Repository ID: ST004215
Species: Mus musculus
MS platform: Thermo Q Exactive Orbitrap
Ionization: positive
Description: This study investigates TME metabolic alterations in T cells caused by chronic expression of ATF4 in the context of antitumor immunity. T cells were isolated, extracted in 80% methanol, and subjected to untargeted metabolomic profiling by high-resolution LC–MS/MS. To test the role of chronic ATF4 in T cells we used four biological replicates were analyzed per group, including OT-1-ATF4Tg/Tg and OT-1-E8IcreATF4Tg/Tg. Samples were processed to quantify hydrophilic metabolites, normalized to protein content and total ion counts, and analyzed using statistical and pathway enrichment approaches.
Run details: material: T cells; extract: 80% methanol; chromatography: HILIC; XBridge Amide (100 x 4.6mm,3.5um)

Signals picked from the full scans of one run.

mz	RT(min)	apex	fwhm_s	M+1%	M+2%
148.0602	8.24	3.5e4	33	-	-
206.0271	8.24	2.6e4	31	-	-
180.9872	8.24	2.6e4	26	-	-
237.2321	8.24	2.4e4	12	-	-
210.1235	8.24	2.1e4	26	-	-
262.1645	8.24	2.0e4	21	-	-
118.0896	8.27	1.3e5	21	-	-
177.1365	8.27	4.1e4	19	-	-
118.0950	8.27	3.3e4	10	-	-
118.0713	8.27	3.1e4	21	-	-
62.9819	8.27	2.7e4	19	-	-
118.1224	8.30	3.2e5	9	-	-
215.1750	8.30	2.4e5	9	13	-
115.0865	8.30	1.7e5	33	-	-
160.9012	8.30	1.4e5	33	-	-
251.1961	8.30	8.4e4	10	-	-
241.1905	8.30	6.1e4	9	-	-
174.1487	8.30	5.3e4	10	-	-
332.2534	8.30	3.8e4	7	-	-
128.9536	8.30	3.6e4	22	-	-
99.0916	8.30	3.4e4	27	-	-
161.9926	8.30	2.5e4	38	-	-
187.1438	8.30	2.3e4	45	-	-
224.0875	8.30	2.0e4	9	-	-
132.0610	8.30	2.0e4	15	-	-
144.9272	8.33	1.0e5	28	-	-
166.0804	8.33	2.8e4	12	-	-
130.1227	8.33	2.3e4	17	-	-
290.2431	8.36	1.4e5	9	-	-
108.0807	8.36	7.8e4	10	-	-
80.9478	8.36	6.7e4	29	-	-
479.3582	8.36	5.6e4	7	-	-
259.8918	8.36	5.3e4	9	-	-
398.2403	8.36	3.0e4	12	-	-
121.9742	8.36	2.9e4	19	-	-
82.9448	8.36	2.1e4	31	-	-
155.1541	8.36	2.1e4	93	-	-
244.1187	8.36	2.0e4	27	-	-
146.1546	8.36	1.8e4	12	-	-
137.9435	8.36	1.6e4	26	-	-
145.1334	8.39	2.1e5	10	-	-
138.0912	8.39	8.0e4	34	-	-
348.9293	8.39	5.8e4	14	-	-
60.0639	8.39	4.9e4	27	-	-
184.1806	8.39	4.3e4	57	-	-
183.1238	8.39	3.5e4	22	-	-
175.1309	8.39	2.5e4	28	-	-
364.9030	8.39	2.4e4	10	-	-
230.1859	8.39	2.3e4	50	-	-
124.0757	8.39	1.8e4	24	-	-
74.0600	8.42	3.9e5	22	-	-
185.9595	8.42	3.8e5	36	-	-
258.1695	8.42	3.2e5	22	-	-
332.9555	8.42	6.6e4	7	-	-
294.9998	8.42	5.7e4	27	-	-
473.9438	8.42	3.9e4	27	-	-
94.0650	8.42	3.6e4	238	-	-
147.1708	8.42	3.5e4	22	-	-
211.0120	8.42	3.3e4	34	-	-
203.9316	8.42	3.2e4	36	-	-
73.0841	8.42	3.1e4	203	-	-
166.0932	8.42	2.5e4	22	-	-
157.1698	8.42	2.4e4	16	-	-
225.9518	8.42	2.0e4	9	-	-
198.1234	8.42	1.9e4	17	-	-
126.0165	8.44	1.5e5	7	-	-
310.9736	8.44	8.6e4	29	-	-
146.1588	8.47	9.5e4	34	-	-
435.9883	8.47	7.8e4	27	-	-
132.1192	8.47	5.0e4	32	-	-
134.0710	8.47	2.8e4	43	-	-
110.0600	8.47	2.6e4	255	-	-
197.0919	8.47	2.5e4	12	-	-
230.0436	8.47	2.5e4	29	-	-
330.0092	8.47	2.3e4	15	-	-
146.1855	8.47	2.1e4	24	-	-
129.0737	8.47	2.0e4	22	-	-
135.0803	8.47	1.7e4	19	-	-
132.0971	8.50	2.1e5	84	-	-
136.0755	8.50	1.3e5	285	-	-
326.9476	8.50	4.3e4	17	-	-
561.0021	8.50	3.6e4	22	-	-
420.0140	8.50	3.2e4	26	-	-
77.0709	8.50	2.4e4	19	-	-
187.9576	8.50	2.3e4	31	-	-
307.0950	8.50	2.1e4	12	-	-
74.0600	8.53	4.1e5	24	-	-
147.1621	8.53	1.6e5	65	-	-
130.0974	8.53	1.1e5	15	-	-
246.0215	8.53	4.0e4	22	-	-
257.2332	8.53	2.6e4	27	-	-
400.0277	8.53	2.3e4	19	-	-
236.1219	8.53	2.1e4	34	-	-
195.0762	8.53	2.0e4	12	-	-
190.1264	8.53	1.9e4	32	-	-
261.0875	8.56	2.3e5	8	-	-
297.1584	8.56	1.2e5	8	-	-
112.1121	8.56	9.3e4	113	-	-
146.1697	8.56	7.9e4	32	-	-
489.1341	8.56	5.5e4	8	-	-
215.2227	8.56	5.3e4	110	-	-
511.1165	8.56	4.7e4	7	-	-
73.0760	8.56	4.0e4	22	-	-
133.0606	8.56	2.1e4	10	-	-
364.1198	8.59	1.4e5	10	-	-
138.0547	8.59	1.1e5	19	-	-
231.1123	8.59	4.9e4	48	-	-
186.1122	8.59	2.9e4	151	-	-
272.1499	8.59	2.2e4	22	-	-
160.1159	8.59	2.1e4	15	-	-
174.1316	8.59	2.0e4	19	-	-
393.2851	8.61	4.5e5	7	19	-
229.2270	8.61	4.0e5	14	14	-
194.1173	8.61	3.9e5	87	-	-
247.0573	8.61	1.8e5	10	-	-
354.1685	8.61	1.7e5	7	-	-
169.9855	8.61	1.3e5	36	-	-
243.1004	8.61	1.0e5	17	-	-
88.1120	8.61	8.7e4	285	-	-
74.0712	8.61	4.9e4	10	-	-
184.1329	8.61	2.5e4	31	-	-
231.1237	8.61	2.4e4	7	-	-
188.0914	8.61	2.4e4	29	-	-
103.0865	8.61	2.3e4	46	-	-
231.2175	8.61	2.1e4	12	-	-
60.0446	8.64	4.5e5	57	-	-
126.0386	8.64	5.5e4	14	-	-
269.1070	8.64	4.0e4	31	-	-
126.0347	8.64	3.7e4	12	-	-
576.9757	8.64	2.7e4	24	-	-
224.1389	8.64	2.5e4	36	-	-
244.1903	8.64	2.1e4	70	-	-
140.0704	8.64	2.1e4	10	-	-
156.1382	8.64	1.6e4	17	-	-
126.0257	8.67	2.4e5	26	-	-
126.0134	8.67	4.5e4	26	-	-
144.0457	8.67	3.1e4	22	-	-
140.0815	8.67	3.0e4	60	-	-
126.0180	8.70	3.9e5	9	-	-
127.0212	8.70	3.4e5	22	-	-
126.0170	8.70	3.0e5	22	-	-
116.0660	8.70	2.1e5	10	-	-
108.0112	8.70	1.1e5	20	-	-
518.0913	8.70	1.0e5	12	-	-
523.0473	8.70	9.9e4	24	-	-
126.0294	8.70	8.1e4	15	-	-
147.0842	8.70	6.2e4	215	-	-
626.0782	8.70	6.2e4	9	-	-
126.0372	8.70	5.2e4	24	-	-
143.1177	8.70	4.6e4	20	-	-
116.0839	8.70	4.3e4	19	-	-
416.0025	8.70	4.0e4	19	-	-
130.0651	8.70	3.1e4	69	-	-
288.1951	8.70	2.9e4	188	-	-
202.1433	8.70	2.3e4	19	-	-
376.0503	8.73	4.1e5	20	9	15
236.1487	8.73	2.3e5	26	-	-
491.3219	8.73	2.2e5	14	26	-
141.0657	8.73	1.9e5	15	-	-
414.0064	8.73	1.9e5	22	-	-
189.0301	8.73	1.7e5	27	-	-
273.0180	8.73	1.6e5	26	-	-
398.0322	8.73	1.6e5	26	-	-
127.0188	8.73	1.6e5	22	-	-
539.0212	8.73	1.4e5	22	-	-
393.0769	8.73	1.3e5	20	-	-
501.0648	8.73	1.2e5	12	-	-
116.0647	8.73	1.1e5	15	-	-
146.1594	8.73	1.0e5	38	-	-
257.1161	8.73	7.9e4	24	-	-
616.1269	8.73	6.5e4	9	-	-
116.0609	8.73	6.4e4	9	-	-
116.0556	8.73	6.1e4	9	-	-
664.0338	8.73	5.4e4	10	-	-
773.0724	8.73	5.4e4	15	-	-
212.1488	8.73	4.6e4	101	-	-
288.9917	8.73	4.5e4	26	-	-
190.1070	8.73	4.3e4	32	-	-
185.0589	8.73	4.2e4	17	-	-
366.0984	8.73	3.8e4	10	-	-
144.0477	8.73	3.6e4	24	-	-
80.9636	8.73	3.1e4	20	-	-
541.0173	8.73	3.0e4	22	-	-
763.1203	8.73	2.8e4	7	-	-
132.1425	8.73	2.6e4	34	-	-
789.0460	8.73	2.4e4	17	-	-
191.1024	8.73	2.4e4	7	-	-
811.0282	8.73	1.9e4	19	-	-
491.1139	8.76	1.3e5	10	-	-
388.0808	8.76	8.3e4	14	-	-
142.0862	8.76	3.0e4	199	-	-
151.1227	8.76	2.8e4	115	-	-
197.0918	8.76	2.5e4	171	-	-
118.0714	8.76	2.1e4	26	-	-
157.0969	8.78	2.2e5	24	-	-
132.0970	8.78	2.0e5	46	-	-
529.0697	8.78	8.3e4	9	-	-
404.0548	8.78	7.2e4	10	-	-
513.0957	8.78	6.8e4	12	-	-
118.0905	8.78	5.4e4	34	-	-
